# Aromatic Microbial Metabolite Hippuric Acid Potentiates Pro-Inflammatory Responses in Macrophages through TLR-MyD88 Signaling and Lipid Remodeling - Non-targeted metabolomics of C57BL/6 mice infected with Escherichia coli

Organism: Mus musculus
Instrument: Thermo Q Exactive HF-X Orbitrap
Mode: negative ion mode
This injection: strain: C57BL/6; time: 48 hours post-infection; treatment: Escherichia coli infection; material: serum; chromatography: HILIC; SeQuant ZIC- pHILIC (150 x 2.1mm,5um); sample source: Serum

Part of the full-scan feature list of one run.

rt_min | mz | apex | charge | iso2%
1.96 | 183.0668 | 1.6e6 | - | -
1.96 | 201.1133 | 1.5e6 | - | -
1.96 | 190.0544 | 1.5e6 | - | -
1.96 | 89.0244 | 1.3e6 | - | -
1.96 | 255.1605 | 1.1e6 | - | -
1.96 | 178.0510 | 1.1e6 | - | -
1.96 | 211.0977 | 9.9e5 | - | -
1.96 | 127.0764 | 9.8e5 | - | -
1.96 | 101.0244 | 9.3e5 | - | -
1.96 | 173.0455 | 7.2e5 | - | -
1.96 | 143.0349 | 5.8e5 | - | -
1.96 | 194.0493 | 3.9e5 | - | -
1.96 | 145.0506 | 2.7e5 | - | -
1.96 | 127.0400 | 2.6e5 | - | -
1.96 | 245.1031 | 2.5e5 | - | -
1.96 | 239.0927 | 2.3e5 | - | -
1.96 | 231.0874 | 2.1e5 | - | -
1.96 | 335.2231 | 2.0e5 | - | -
1.98 | 73.0295 | 2.1e6 | - | -
1.98 | 188.0929 | 1.9e6 | - | -
1.98 | 123.9020 | 3.7e5 | - | -
1.98 | 119.0349 | 1.9e5 | - | -
2.00 | 244.1191 | 5.7e5 | - | -
2.00 | 128.0352 | 5.6e5 | - | -
2.00 | 123.0216 | 2.8e5 | - | -
2.00 | 189.0769 | 2.8e5 | - | -
2.00 | 184.0617 | 2.2e5 | - | -
2.00 | 156.9460 | 1.8e5 | - | -
2.02 | 169.0983 | 2.9e6 | 1 | -
2.02 | 174.9567 | 8.3e5 | - | -
2.02 | 170.9969 | 5.4e5 | - | -
2.02 | 281.2414 | 4.6e5 | - | -
2.02 | 168.0501 | 4.5e5 | - | -
2.02 | 154.0370 | 3.8e5 | - | -
2.02 | 147.0299 | 3.2e5 | - | -
2.02 | 161.0455 | 2.5e5 | - | -
2.02 | 242.1036 | 2.3e5 | - | -
2.02 | 137.9866 | 2.2e5 | - | -
2.05 | 138.0196 | 2.6e6 | - | -
2.05 | 113.0244 | 1.8e5 | - | -
2.07 | 140.0717 | 2.4e5 | - | -
2.11 | 77.0130 | 2.4e6 | - | -
2.11 | 144.9754 | 1.9e5 | - | -
2.13 | 124.0403 | 2.9e5 | - | -
2.17 | 103.9989 | 3.5e5 | - | -
2.17 | 466.3077 | 1.9e5 | - | -
2.17 | 261.1498 | 1.7e5 | - | -
2.19 | 77.0130 | 3.4e6 | - | -
2.19 | 92.0216 | 1.7e5 | - | -
2.26 | 203.1114 | 1.9e5 | - | -
2.28 | 281.2400 | 5.3e5 | - | -
2.30 | 138.0196 | 2.9e6 | - | -
2.30 | 85.9996 | 4.3e5 | - | -
2.30 | 112.0516 | 1.9e5 | - | -
2.32 | 84.0091 | 2.3e6 | - | -
2.32 | 182.0460 | 5.0e5 | - | -
2.34 | 135.9709 | 5.3e5 | - | -
2.34 | 255.2412 | 2.8e5 | - | -
2.35 | 281.2576 | 3.4e5 | - | -
2.35 | 832.5725 | 1.9e5 | - | -
2.37 | 321.2437 | 3.2e5 | - | -
2.37 | 508.2597 | 2.1e5 | - | -
2.39 | 117.0557 | 2.8e6 | - | -
2.39 | 93.0013 | 4.0e5 | - | -
2.39 | 711.4244 | 3.7e5 | - | -
2.39 | 183.0663 | 2.6e5 | - | -
2.39 | 226.1896 | 2.5e5 | - | -
2.43 | 91.0221 | 2.4e6 | - | -
2.43 | 185.1184 | 2.3e5 | - | -
2.43 | 582.3310 | 1.8e5 | - | -
2.43 | 248.9734 | 1.7e5 | - | -
2.45 | 257.2401 | 6.3e5 | - | -
2.45 | 345.2437 | 3.0e5 | - | -
2.45 | 275.2020 | 2.9e5 | - | -
2.45 | 397.1620 | 2.1e5 | - | -
2.47 | 269.2125 | 3.5e5 | - | -
2.47 | 249.1863 | 2.7e5 | - | -
2.47 | 246.9054 | 2.4e5 | - | -
2.47 | 79.9574 | 1.8e5 | - | -
2.48 | 129.0193 | 3.5e5 | - | -
2.48 | 197.1548 | 3.3e5 | - | -
2.48 | 299.2018 | 2.4e5 | - | -
2.48 | 116.0797 | 2.1e5 | - | -
2.48 | 310.2834 | 2.0e5 | - | -
2.52 | 251.2019 | 8.5e5 | 1 | -
2.52 | 75.0125 | 6.5e5 | - | -
2.52 | 279.2243 | 4.3e5 | - | -
2.52 | 255.2269 | 3.7e5 | - | -
2.52 | 306.2523 | 2.5e5 | - | -
2.52 | 165.0921 | 1.9e5 | - | -
2.54 | 225.1862 | 1.7e6 | - | -
2.54 | 285.2713 | 4.1e5 | - | -
2.54 | 293.1760 | 3.4e5 | - | -
2.54 | 279.2422 | 2.8e5 | - | -
2.54 | 200.1738 | 2.7e5 | - | -
2.54 | 242.2209 | 2.7e5 | - | -
2.54 | 105.0557 | 2.2e5 | - | -
2.54 | 313.2387 | 1.9e5 | - | -
2.54 | 240.1688 | 1.8e5 | - | -
2.56 | 278.2209 | 9.4e5 | - | -
2.56 | 277.1811 | 7.5e5 | - | -
2.56 | 255.2252 | 6.2e5 | - | -
2.56 | 223.1705 | 5.6e5 | - | -
2.56 | 697.4355 | 5.5e5 | - | -
2.56 | 347.2104 | 5.2e5 | 2 | -
2.56 | 142.0999 | 3.5e5 | - | -
2.56 | 297.1530 | 3.5e5 | - | -
2.56 | 217.0177 | 3.3e5 | - | -
2.56 | 146.0247 | 2.6e5 | - | -
2.56 | 235.1216 | 2.0e5 | - | -
2.56 | 282.2484 | 1.7e5 | - | -
2.58 | 143.1077 | 3.0e6 | - | -
2.58 | 180.0303 | 4.6e5 | - | -
2.58 | 213.1498 | 4.3e5 | - | -
2.58 | 242.1846 | 3.5e5 | - | -
2.58 | 239.0599 | 3.4e5 | - | -
2.58 | 311.2231 | 3.1e5 | - | -
2.58 | 215.1654 | 2.3e5 | - | -
2.58 | 347.2231 | 2.2e5 | - | -
2.58 | 188.0025 | 1.6e5 | - | -
2.60 | 138.0196 | 2.9e6 | - | -
2.60 | 68.9957 | 3.3e5 | - | -
2.60 | 238.1087 | 2.5e5 | - | -
2.60 | 244.9084 | 2.4e5 | - | -
2.60 | 268.2365 | 2.3e5 | - | -
2.62 | 131.0713 | 2.3e6 | - | -
2.62 | 75.0139 | 1.2e6 | - | -
2.62 | 155.1078 | 5.1e5 | - | -
2.62 | 302.2209 | 2.7e5 | - | -
2.62 | 502.2949 | 1.8e5 | - | -
2.62 | 757.5602 | 1.8e5 | - | -
2.63 | 157.1234 | 2.6e6 | - | -
2.63 | 228.2051 | 1.0e6 | - | -
2.63 | 118.0590 | 7.1e5 | - | -
2.63 | 115.0036 | 3.4e5 | - | -
2.63 | 260.1294 | 2.3e5 | - | -
2.65 | 91.0221 | 3.2e6 | - | -
2.65 | 101.0244 | 2.8e6 | - | -
2.65 | 75.0104 | 1.1e6 | - | -
2.65 | 75.0032 | 1.1e6 | - | -
2.65 | 154.0873 | 9.6e5 | - | -
2.65 | 281.2407 | 7.8e5 | - | -
2.65 | 108.9962 | 5.3e5 | - | -
2.65 | 895.5927 | 3.2e5 | - | -
2.65 | 845.5765 | 3.0e5 | - | -
2.65 | 237.0917 | 2.3e5 | - | -
2.65 | 490.2946 | 2.2e5 | - | -
2.65 | 406.2685 | 1.9e5 | - | -
2.65 | 159.0857 | 1.7e5 | - | -
2.67 | 163.1129 | 1.3e6 | 1 | -
2.67 | 133.0506 | 7.1e5 | - | -
2.67 | 363.2180 | 5.8e5 | - | -
2.67 | 221.1549 | 3.5e5 | - | -
2.67 | 307.1666 | 2.7e5 | - | -
2.67 | 868.5679 | 2.4e5 | - | -
2.67 | 423.2521 | 2.3e5 | - | -
2.67 | 183.1027 | 2.2e5 | - | -
2.67 | 98.0247 | 2.0e5 | - | -
2.69 | 96.9601 | 5.6e5 | - | -
2.69 | 699.4974 | 2.7e5 | - | -
2.69 | 139.0230 | 2.6e5 | - | -
2.69 | 134.8946 | 2.2e5 | - | -
2.69 | 80.9652 | 1.7e5 | - | -
2.71 | 75.0034 | 7.3e5 | - | -
2.71 | 816.5419 | 1.7e5 | - | -
2.73 | 169.0176 | 1.6e6 | - | -
2.73 | 206.0823 | 1.0e6 | - | -
2.73 | 196.0252 | 8.3e5 | - | -
2.73 | 75.0037 | 7.3e5 | - | -
2.73 | 520.3414 | 5.4e5 | - | -
2.73 | 483.2524 | 5.0e5 | - | -
2.73 | 285.2073 | 4.4e5 | - | -
2.73 | 137.0243 | 2.4e5 | - | -
2.73 | 321.0441 | 2.1e5 | - | -
2.73 | 132.9234 | 1.9e5 | - | -
2.73 | 116.0717 | 1.8e5 | - | -
2.73 | 822.5795 | 1.8e5 | - | -
2.75 | 115.0400 | 1.8e6 | - | -
2.75 | 130.9441 | 1.0e6 | - | -
2.75 | 239.1403 | 8.9e5 | - | -
2.75 | 115.9207 | 8.5e5 | - | -
2.75 | 311.1689 | 6.2e5 | - | -
2.75 | 151.0400 | 5.6e5 | - | -
2.75 | 419.2573 | 5.0e5 | - | -
2.75 | 171.0663 | 3.5e5 | - | -
2.75 | 159.1027 | 3.5e5 | - | -
2.75 | 848.5965 | 3.4e5 | - | -
2.75 | 141.0113 | 3.4e5 | - | -
2.75 | 185.0820 | 3.3e5 | - | -
2.75 | 130.0873 | 3.1e5 | - | -
2.75 | 756.5566 | 2.8e5 | - | -
2.75 | 125.0009 | 2.7e5 | - | -
2.75 | 117.0709 | 2.6e5 | - | -
2.75 | 339.2002 | 2.5e5 | - | -
2.76 | 500.2790 | 3.5e6 | 1 | -
2.76 | 101.0244 | 3.5e6 | - | -
2.76 | 846.5889 | 2.5e6 | - | -
2.76 | 158.0822 | 2.1e6 | - | -
2.76 | 156.0666 | 2.1e6 | - | -
2.76 | 604.3270 | 2.1e6 | 1 | -
2.76 | 463.2837 | 1.7e6 | 1 | 31
2.76 | 481.2366 | 1.4e6 | 1 | -
2.76 | 457.2367 | 1.3e6 | 1 | -
2.76 | 522.3572 | 1.2e6 | 1 | -
2.76 | 452.2789 | 9.9e5 | - | -
2.76 | 763.5629 | 8.9e5 | 1 | -
2.76 | 461.2686 | 8.5e5 | - | -
2.76 | 492.3102 | 7.1e5 | 1 | -
2.76 | 166.9937 | 7.0e5 | - | -
2.76 | 478.2944 | 6.6e5 | - | -
2.76 | 566.3261 | 5.7e5 | 1 | -
2.76 | 190.0544 | 5.7e5 | - | -
2.76 | 542.3261 | 5.6e5 | 1 | -
2.76 | 554.3109 | 5.3e5 | - | -
2.76 | 533.0214 | 5.1e5 | - | -
2.76 | 152.9958 | 4.8e5 | - | -
2.76 | 135.0451 | 4.7e5 | - | -
2.76 | 871.5919 | 4.4e5 | - | -
2.76 | 602.3111 | 4.1e5 | - | -
2.76 | 107.0502 | 4.1e5 | - | -
2.76 | 606.3427 | 4.1e5 | 1 | -
2.76 | 507.2522 | 4.1e5 | - | -
2.76 | 300.1819 | 3.7e5 | - | -
2.76 | 169.0871 | 2.9e5 | - | -
2.76 | 725.5142 | 1.7e5 | - | -
2.76 | 163.0615 | 1.7e5 | - | -
2.78 | 494.3259 | 3.2e6 | 1 | -
2.78 | 476.2788 | 3.2e6 | 1 | -
2.78 | 524.2790 | 3.1e6 | 1 | -
2.78 | 582.3428 | 3.1e6 | 1 | -
2.78 | 628.3269 | 2.9e6 | 1 | 10
2.78 | 459.2523 | 2.6e6 | 1 | -
2.78 | 125.0546 | 2.4e6 | - | -
2.78 | 518.3258 | 1.8e6 | 1 | -
2.78 | 514.2850 | 1.8e6 | 1 | -
2.78 | 147.0663 | 1.6e6 | - | -
2.78 | 464.2786 | 1.5e6 | 1 | -
2.78 | 145.0506 | 1.3e6 | - | -
2.78 | 480.3100 | 1.1e6 | 1 | -
2.78 | 78.9590 | 1.0e6 | - | -
2.78 | 488.2788 | 9.0e5 | 1 | -
2.78 | 76.9700 | 8.5e5 | - | -
2.78 | 468.2498 | 8.3e5 | - | -
2.78 | 213.0154 | 7.8e5 | - | -
2.78 | 405.2650 | 7.5e5 | - | -
2.78 | 365.2334 | 7.4e5 | - | -
2.78 | 248.0802 | 7.1e5 | - | -
2.78 | 325.1845 | 6.8e5 | - | -
2.78 | 179.0463 | 6.7e5 | - | -
2.78 | 358.1698 | 6.4e5 | - | -
2.78 | 165.0557 | 5.6e5 | - | -
2.78 | 498.2632 | 5.4e5 | - | -
2.78 | 894.5890 | 5.4e5 | - | -
2.78 | 570.3421 | 5.3e5 | - | -
2.78 | 697.4830 | 4.7e5 | 1 | -
2.78 | 75.0029 | 4.2e5 | - | -
2.78 | 496.2814 | 4.1e5 | - | -
2.78 | 223.0285 | 3.3e5 | - | -
2.78 | 173.0455 | 2.4e5 | - | -
2.80 | 249.0882 | 3.2e6 | - | -
2.80 | 415.1977 | 2.9e6 | 1 | -
2.80 | 255.1604 | 2.2e6 | - | -
2.80 | 125.0244 | 2.1e6 | - | -
2.80 | 171.0564 | 1.9e6 | - | -
2.80 | 247.0032 | 1.8e6 | - | -
2.80 | 377.1972 | 1.4e6 | - | -
2.80 | 194.0493 | 1.3e6 | - | -
2.80 | 202.1086 | 1.3e6 | - | -
2.80 | 257.1761 | 1.3e6 | - | -
2.80 | 361.2023 | 1.2e6 | - | -
2.80 | 143.0349 | 1.2e6 | - | -
2.80 | 379.2130 | 1.1e6 | - | -
2.80 | 619.2900 | 1.0e6 | 1 | -
2.80 | 181.0178 | 8.5e5 | - | -
2.80 | 128.0842 | 7.6e5 | - | -
2.80 | 209.0822 | 7.2e5 | - | -
2.80 | 170.0824 | 6.9e5 | - | -
2.80 | 127.0496 | 6.7e5 | - | -
2.80 | 180.0194 | 6.6e5 | - | -
2.80 | 178.5811 | 6.5e5 | - | -
2.80 | 157.0870 | 6.1e5 | - | -
2.80 | 214.1086 | 5.4e5 | - | -
2.80 | 157.0506 | 4.4e5 | - | -
2.80 | 313.1197 | 4.3e5 | - | -
2.80 | 216.1243 | 4.1e5 | - | -
2.80 | 131.0350 | 4.1e5 | - | -
2.80 | 99.0087 | 4.0e5 | - | -
2.80 | 145.0868 | 3.8e5 | - | -
2.80 | 226.1087 | 3.5e5 | - | -
2.80 | 170.1187 | 2.9e5 | - | -
2.80 | 544.2691 | 2.9e5 | - | -
2.80 | 578.3107 | 2.4e5 | - | -
2.80 | 168.0302 | 2.2e5 | - | -
2.80 | 330.1713 | 2.2e5 | - | -
2.80 | 83.0502 | 2.1e5 | - | -
2.82 | 229.0579 | 3.6e6 | - | -
2.82 | 423.0021 | 3.5e6 | - | -
2.82 | 264.1371 | 3.0e6 | 1 | -
2.82 | 215.0733 | 2.8e6 | - | -
2.82 | 230.1034 | 2.6e6 | - | -
2.82 | 393.2651 | 2.2e6 | - | -
2.82 | 381.2285 | 2.0e6 | 1 | -
2.82 | 253.1447 | 1.8e6 | - | -
2.82 | 105.0442 | 1.8e6 | - | -
2.82 | 242.9830 | 1.8e6 | - | -
2.82 | 127.0764 | 1.7e6 | - | -
2.82 | 175.0975 | 1.7e6 | - | -
2.82 | 202.0510 | 1.7e6 | - | -
2.82 | 184.0771 | 1.3e6 | - | -
2.82 | 684.8883 | 1.2e6 | 2 | -
2.82 | 186.1135 | 1.2e6 | - | -
2.82 | 387.1665 | 1.0e6 | - | -
2.82 | 161.0820 | 7.9e5 | - | -
2.82 | 699.4051 | 7.2e5 | - | -
2.82 | 111.0200 | 6.7e5 | - | -
2.82 | 197.0315 | 6.5e5 | - | -
2.82 | 173.0820 | 6.5e5 | - | -
2.82 | 539.2505 | 6.3e5 | - | -
2.82 | 167.0713 | 5.8e5 | - | -
2.82 | 129.0305 | 5.5e5 | - | -
2.82 | 272.1693 | 5.5e5 | - | -
2.82 | 215.0927 | 5.4e5 | - | -
2.82 | 143.0713 | 4.9e5 | - | -
2.82 | 162.0230 | 4.9e5 | - | -
2.82 | 698.9028 | 4.9e5 | - | -
2.82 | 211.0978 | 4.8e5 | - | -
2.82 | 420.9865 | 4.3e5 | - | -
2.82 | 74.0248 | 4.2e5 | - | -
2.82 | 740.4449 | 4.2e5 | - | -
2.82 | 187.0613 | 3.6e5 | - | -
2.82 | 217.1081 | 2.7e5 | - | -
2.82 | 111.0087 | 2.6e5 | - | -
2.82 | 161.0456 | 2.6e5 | - | -
2.84 | 221.0745 | 3.2e6 | - | -
2.84 | 241.0928 | 2.3e6 | - | -
2.84 | 241.0833 | 1.8e6 | - | -
2.84 | 443.1565 | 1.3e6 | - | -
2.84 | 229.1194 | 1.0e6 | - | -
2.84 | 227.9974 | 9.8e5 | - | -
2.84 | 208.1030 | 9.0e5 | - | -
2.84 | 245.1144 | 8.7e5 | - | -
2.84 | 267.1241 | 8.2e5 | - | -
2.84 | 163.5577 | 7.8e5 | - | -
2.84 | 417.2136 | 5.7e5 | - | -
2.84 | 222.0443 | 5.2e5 | - | -
2.84 | 172.0616 | 4.8e5 | - | -
2.84 | 345.1557 | 3.8e5 | - | -
2.84 | 122.0247 | 3.7e5 | - | -
2.84 | 199.0800 | 3.7e5 | - | -
2.84 | 136.0403 | 2.2e5 | - | -
2.86 | 138.0560 | 1.5e6 | - | -
2.86 | 167.0462 | 1.5e6 | - | -
2.86 | 177.0404 | 1.2e6 | - | -
2.86 | 321.1475 | 1.1e6 | - | -
2.86 | 113.0356 | 9.6e5 | - | -
2.86 | 204.0877 | 5.2e5 | - | -
2.86 | 219.0951 | 4.0e5 | - | -
2.86 | 393.1923 | 4.0e5 | - | -
2.86 | 112.9715 | 3.7e5 | - | -
2.86 | 130.9311 | 2.3e5 | - | -
2.88 | 208.0286 | 2.7e6 | - | -
2.88 | 404.1930 | 1.6e6 | - | -
2.88 | 214.0848 | 9.0e5 | - | -
2.88 | 220.0650 | 7.2e5 | - | -
2.88 | 75.0140 | 6.5e5 | - | -
2.88 | 193.0620 | 4.4e5 | - | -
2.88 | 246.1534 | 4.4e5 | - | -
2.88 | 429.1771 | 4.4e5 | - | -
2.88 | 124.0073 | 3.7e5 | - | -
2.88 | 277.0599 | 3.1e5 | - | -
2.88 | 261.0882 | 2.8e5 | - | -
2.88 | 264.1607 | 2.1e5 | - | -
2.88 | 274.0935 | 2.0e5 | - | -
2.88 | 199.0184 | 2.0e5 | - | -
2.88 | 75.1982 | 2.0e5 | - | -
2.88 | 74.8199 | 1.8e5 | - | -
2.88 | 541.0238 | 1.7e5 | - | -
2.90 | 153.0193 | 7.8e5 | - | -
2.90 | 90.0188 | 7.4e5 | - | -
2.90 | 133.0583 | 3.6e5 | - | -
2.90 | 271.1554 | 3.1e5 | - | -
2.90 | 86.0248 | 2.4e5 | - | -
2.91 | 75.0141 | 4.4e5 | - | -
2.91 | 194.0873 | 2.6e5 | - | -
2.91 | 211.1342 | 1.8e5 | - | -
2.91 | 123.9020 | 1.7e5 | - | -
2.93 | 114.0685 | 5.2e5 | - | -
2.93 | 307.2646 | 1.8e5 | - | -
2.95 | 275.0888 | 2.3e6 | 1 | -
2.95 | 155.0019 | 1.1e6 | - | -
2.95 | 174.0772 | 8.5e5 | - | -
2.95 | 229.1446 | 4.6e5 | - | -
2.95 | 263.0596 | 3.5e5 | - | -
2.97 | 381.1785 | 5.4e5 | 2 | -
2.97 | 99.0451 | 4.6e5 | - | -
2.97 | 553.2301 | 3.9e5 | 1 | -
2.99 | 231.0776 | 1.0e6 | - | -
2.99 | 158.0611 | 4.3e5 | - | -
2.99 | 124.0529 | 2.5e5 | - | -
2.99 | 186.0561 | 1.9e5 | - | -
